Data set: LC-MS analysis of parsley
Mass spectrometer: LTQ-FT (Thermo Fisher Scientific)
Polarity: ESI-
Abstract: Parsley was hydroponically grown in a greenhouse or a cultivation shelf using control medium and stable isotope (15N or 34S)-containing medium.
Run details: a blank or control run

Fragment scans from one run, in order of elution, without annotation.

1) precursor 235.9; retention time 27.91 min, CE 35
      Mass       Int.
     146.0        999
     148.0         79
     191.8        627
     220.9        199

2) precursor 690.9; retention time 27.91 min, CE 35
      Mass       Int.
     622.4        975
     648.3        279
     650.6        190
     667.7        999
     672.9        620
     690.6        121

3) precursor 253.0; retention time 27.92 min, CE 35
      Mass       Int.
     206.9        999
     209.0         44

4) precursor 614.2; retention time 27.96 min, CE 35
      Mass       Int.
     390.1         73
     527.1        184
     539.9        170
     567.9        375
     568.9        224
     591.4        256
     595.0        326
     596.9         77
     604.8        999
     614.3        300

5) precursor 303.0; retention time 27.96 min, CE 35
      Mass       Int.
     139.2         23
     256.9        999
     259.1         33
     259.8         25
     266.9         34
     282.9         29
     285.1        101

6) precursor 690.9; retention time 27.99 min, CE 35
      Mass       Int.
     622.9         84
     628.5        123
     644.8        824
     646.9        999
     655.1        727
     668.9         99
     682.4        100
     690.6        179

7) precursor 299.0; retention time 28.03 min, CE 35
      Mass       Int.
     253.1        999
     280.9         24

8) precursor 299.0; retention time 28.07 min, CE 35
      Mass       Int.
     207.0         29
     253.0        999
     254.8         41
     281.0         30

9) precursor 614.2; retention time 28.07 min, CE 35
      Mass       Int.
     467.8        812
     517.7        426
     552.7        365
     559.5        415
     568.7        713
     570.8        568
     576.6        240
     587.3        999
     590.8        684
     605.4        658

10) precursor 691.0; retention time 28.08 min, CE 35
      Mass       Int.
     377.0        930
     595.0        933
     605.9        147
     644.9        999
     658.7        957
     681.9        878

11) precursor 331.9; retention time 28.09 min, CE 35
      Mass       Int.
     227.2         43
     240.0         90
     245.0         25
     285.9        999
     288.3         48
     301.0         46
     314.0         33

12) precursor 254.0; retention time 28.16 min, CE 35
      Mass       Int.
     126.9         82
     152.0         99
     178.9        108
     207.0        800
     208.1        852
     208.9        102
     210.0        503
     217.8        459
     227.1        171
     235.9        999

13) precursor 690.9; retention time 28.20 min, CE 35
      Mass       Int.
     406.2        241
     600.9        208
     645.1        364
     667.5         51
     682.2        218
     691.3        999

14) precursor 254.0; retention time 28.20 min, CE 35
      Mass       Int.
     184.6         79
     192.1         25
     207.0        136
     208.1        999
     209.6        111
     218.0        131
     225.9         28
     236.0        416

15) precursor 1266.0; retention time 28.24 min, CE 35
      Mass       Int.
    1006.1        999
    1106.4        371
    1183.5        718

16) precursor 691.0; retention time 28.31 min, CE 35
      Mass       Int.
     644.0         65
     646.4        305
     661.8        410
     667.9        999
     671.8        298
     672.6        854
     681.8        546

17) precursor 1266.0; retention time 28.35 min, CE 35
      Mass       Int.
    1106.5        999

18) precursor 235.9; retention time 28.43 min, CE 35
      Mass       Int.
     145.9        999
     148.1        107
     191.9        601
     220.9        178

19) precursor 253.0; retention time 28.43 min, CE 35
      Mass       Int.
     207.0        999
     209.1         23

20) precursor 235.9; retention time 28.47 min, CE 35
      Mass       Int.
     101.8         35
     145.9        999
     148.0         71
     190.0         28
     191.3         85
     192.0        355
     221.0        122

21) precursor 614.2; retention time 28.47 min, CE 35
      Mass       Int.
     492.2        196
     517.7        314
     523.7         48
     540.1        149
     567.9        999
     569.0        163
     569.8         76
     587.1         54
     595.5        191
     596.4        144

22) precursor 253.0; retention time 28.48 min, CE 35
      Mass       Int.
     207.0        999
     209.1         28
     234.9         22

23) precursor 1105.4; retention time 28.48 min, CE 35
      Mass       Int.
    1087.3        999

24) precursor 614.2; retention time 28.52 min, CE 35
      Mass       Int.
     403.9        131
     437.4        474
     544.9        407
     567.0        628
     567.9        999
     568.5        218
     575.8        421
     595.9        526
     596.9        517
     614.1        852

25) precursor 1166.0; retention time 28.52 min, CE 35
      Mass       Int.
    1006.0        999
    1132.7        168

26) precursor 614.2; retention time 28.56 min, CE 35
      Mass       Int.
     518.0        393
     550.1         72
     552.1        122
     567.9        999
     569.0        153
     577.5        227
     583.2        198
     585.8        416
     595.7        343
     597.0        354

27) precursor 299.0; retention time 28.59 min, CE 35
      Mass       Int.
     253.1        999
     281.1         25

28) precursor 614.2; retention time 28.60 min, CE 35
      Mass       Int.
     511.1        275
     524.0        492
     546.2        187
     552.2        207
     568.0        999
     568.7        246
     580.2        193
     597.2        141
     605.7        332
     609.5        152

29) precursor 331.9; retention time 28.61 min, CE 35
      Mass       Int.
     240.0         72
     261.8         54
     268.0         26
     282.9         26
     285.9        999
     296.1        152
     303.7         30
     313.5        116
     314.1        176
     315.0         34

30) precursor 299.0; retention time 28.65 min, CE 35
      Mass       Int.
     253.0        999
